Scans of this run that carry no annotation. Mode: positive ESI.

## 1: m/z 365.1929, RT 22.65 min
- (50.914, 140)
- (64.886, 149)
- (120.840, 168)
- (126.053, 241)
- (128.162, 190)
- (149.917, 149)
- (185.042, 493)
- (196.090, 165)
- (203.053, 770)
- (232.930, 144)
- (262.214, 211)
- (307.272, 284)
- (322.979, 172)
- (365.192, 1000)

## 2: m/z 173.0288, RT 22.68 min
- (111.044, 14)
- (116.966, 57)
- (130.982, 93)
- (141.003, 13)
- (144.998, 110)
- (154.982, 15)
- (155.070, 21)
- (156.998, 44)
- (159.013, 1000)
- (173.029, 284)

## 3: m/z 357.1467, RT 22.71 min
- (91.058, 23)
- (295.157, 23)
- (357.147, 1000)

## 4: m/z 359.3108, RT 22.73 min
- (107.093, 336)
- (160.052, 264)
- (193.778, 297)
- (269.154, 354)
- (327.101, 954)
- (327.155, 310)
- (344.975, 547)
- (359.312, 1000)

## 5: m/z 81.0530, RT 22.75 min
- (53.039, 6)
- (54.042, 8)
- (63.007, 98)
- (64.014, 22)
- (64.986, 10)
- (65.994, 271)
- (79.054, 18)
- (81.053, 1000)

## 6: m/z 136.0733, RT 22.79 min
- (136.022, 1000)
- (136.062, 204)
- (136.076, 99)
- (136.112, 137)

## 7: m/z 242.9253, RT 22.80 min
- (67.093, 182)
- (70.942, 189)
- (73.899, 187)
- (106.951, 1000)
- (118.044, 246)
- (124.155, 215)
- (161.132, 277)
- (180.063, 398)
- (199.197, 212)

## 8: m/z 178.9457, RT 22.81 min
- (62.982, 46)
- (94.857, 14)
- (116.964, 16)
- (133.102, 14)
- (148.935, 743)
- (158.821, 13)
- (165.007, 30)
- (178.946, 1000)

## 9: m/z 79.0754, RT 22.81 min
- (61.011, 346)
- (62.019, 86)
- (62.990, 39)
- (63.998, 1000)

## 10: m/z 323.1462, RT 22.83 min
- (62.982, 37)
- (83.086, 32)
- (85.999, 27)
- (110.027, 29)
- (124.015, 30)
- (210.178, 48)
- (255.058, 26)
- (280.159, 29)
- (291.156, 31)
- (298.279, 29)
- (323.146, 1000)

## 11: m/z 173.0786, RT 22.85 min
- (101.060, 12)
- (111.044, 12)
- (116.966, 60)
- (130.982, 99)
- (141.003, 18)
- (144.998, 96)
- (155.071, 18)
- (156.998, 63)
- (159.013, 1000)
- (173.079, 786)

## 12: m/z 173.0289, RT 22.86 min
- (111.044, 18)
- (116.966, 53)
- (130.982, 90)
- (131.086, 13)
- (141.003, 13)
- (144.998, 89)
- (155.071, 13)
- (156.998, 61)
- (159.013, 1000)
- (173.029, 269)

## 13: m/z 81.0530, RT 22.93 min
- (53.039, 7)
- (54.042, 8)
- (63.007, 105)
- (64.014, 24)
- (64.986, 10)
- (65.994, 301)
- (79.054, 18)
- (81.053, 1000)

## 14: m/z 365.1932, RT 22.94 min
- (90.977, 110)
- (114.083, 82)
- (126.053, 100)
- (170.136, 85)
- (185.042, 218)
- (203.053, 419)
- (262.215, 88)
- (306.679, 97)
- (307.273, 222)
- (365.193, 1000)

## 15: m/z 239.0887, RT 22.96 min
- (78.944, 32)
- (104.010, 27)
- (170.979, 42)
- (189.215, 28)
- (196.227, 36)
- (207.179, 147)
- (225.043, 36)
- (239.090, 1000)

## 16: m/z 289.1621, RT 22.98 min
- (76.111, 13)
- (90.977, 24)
- (98.971, 12)
- (208.211, 32)
- (289.163, 1000)

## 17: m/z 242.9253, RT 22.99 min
- (64.081, 166)
- (69.070, 194)
- (72.066, 174)
- (73.997, 173)
- (106.951, 1000)
- (124.909, 181)
- (162.814, 173)
- (180.064, 345)
- (228.254, 168)
- (238.159, 166)

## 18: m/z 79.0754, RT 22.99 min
- (61.011, 348)
- (62.019, 84)
- (62.990, 36)
- (63.998, 1000)

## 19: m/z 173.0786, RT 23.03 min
- (111.044, 14)
- (116.966, 50)
- (130.982, 81)
- (141.003, 16)
- (144.998, 102)
- (155.071, 24)
- (156.998, 61)
- (159.013, 1000)
- (173.079, 812)

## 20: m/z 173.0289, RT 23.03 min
- (111.045, 20)
- (116.966, 53)
- (130.982, 88)
- (141.003, 13)
- (144.998, 114)
- (154.982, 18)
- (155.070, 20)
- (156.998, 78)
- (159.013, 1000)
- (173.029, 278)

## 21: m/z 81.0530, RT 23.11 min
- (53.039, 5)
- (54.042, 7)
- (63.007, 91)
- (64.014, 19)
- (64.986, 9)
- (65.994, 286)
- (79.054, 14)
- (81.053, 1000)

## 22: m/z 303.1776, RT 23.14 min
- (50.068, 12)
- (76.077, 13)
- (97.877, 13)
- (121.102, 24)
- (148.016, 14)
- (202.221, 13)
- (202.772, 12)
- (281.924, 13)
- (303.177, 1000)

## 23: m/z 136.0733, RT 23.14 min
- (78.873, 273)
- (118.116, 275)
- (136.076, 1000)

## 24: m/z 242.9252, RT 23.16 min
- (52.065, 159)
- (105.033, 197)
- (106.951, 1000)
- (180.064, 455)
- (211.994, 252)

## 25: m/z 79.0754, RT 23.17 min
- (61.011, 347)
- (62.019, 84)
- (62.990, 35)
- (63.998, 1000)

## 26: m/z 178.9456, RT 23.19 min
- (62.982, 55)
- (93.897, 19)
- (148.935, 862)
- (151.890, 20)
- (165.007, 38)
- (178.946, 1000)

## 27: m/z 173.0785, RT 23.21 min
- (111.044, 16)
- (116.966, 64)
- (126.987, 10)
- (130.982, 104)
- (144.998, 125)
- (155.070, 15)
- (156.998, 61)
- (159.013, 1000)
- (171.013, 10)
- (173.079, 865)

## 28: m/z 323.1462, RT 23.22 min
- (58.954, 32)
- (62.982, 50)
- (118.082, 35)
- (135.916, 40)
- (138.092, 40)
- (156.081, 33)
- (171.967, 32)
- (173.919, 31)
- (176.108, 43)
- (181.866, 35)
- (240.254, 40)
- (263.108, 33)
- (307.975, 35)
- (323.147, 1000)

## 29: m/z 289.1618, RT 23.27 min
- (62.982, 21)
- (90.977, 16)
- (110.003, 12)
- (204.100, 22)
- (263.279, 14)
- (275.303, 13)
- (289.162, 1000)

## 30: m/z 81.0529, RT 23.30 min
- (53.039, 6)
- (54.042, 8)
- (63.007, 103)
- (64.014, 25)
- (64.986, 7)
- (65.994, 292)
- (79.054, 12)
- (81.053, 1000)

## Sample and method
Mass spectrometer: Q Exactive HF
Preparation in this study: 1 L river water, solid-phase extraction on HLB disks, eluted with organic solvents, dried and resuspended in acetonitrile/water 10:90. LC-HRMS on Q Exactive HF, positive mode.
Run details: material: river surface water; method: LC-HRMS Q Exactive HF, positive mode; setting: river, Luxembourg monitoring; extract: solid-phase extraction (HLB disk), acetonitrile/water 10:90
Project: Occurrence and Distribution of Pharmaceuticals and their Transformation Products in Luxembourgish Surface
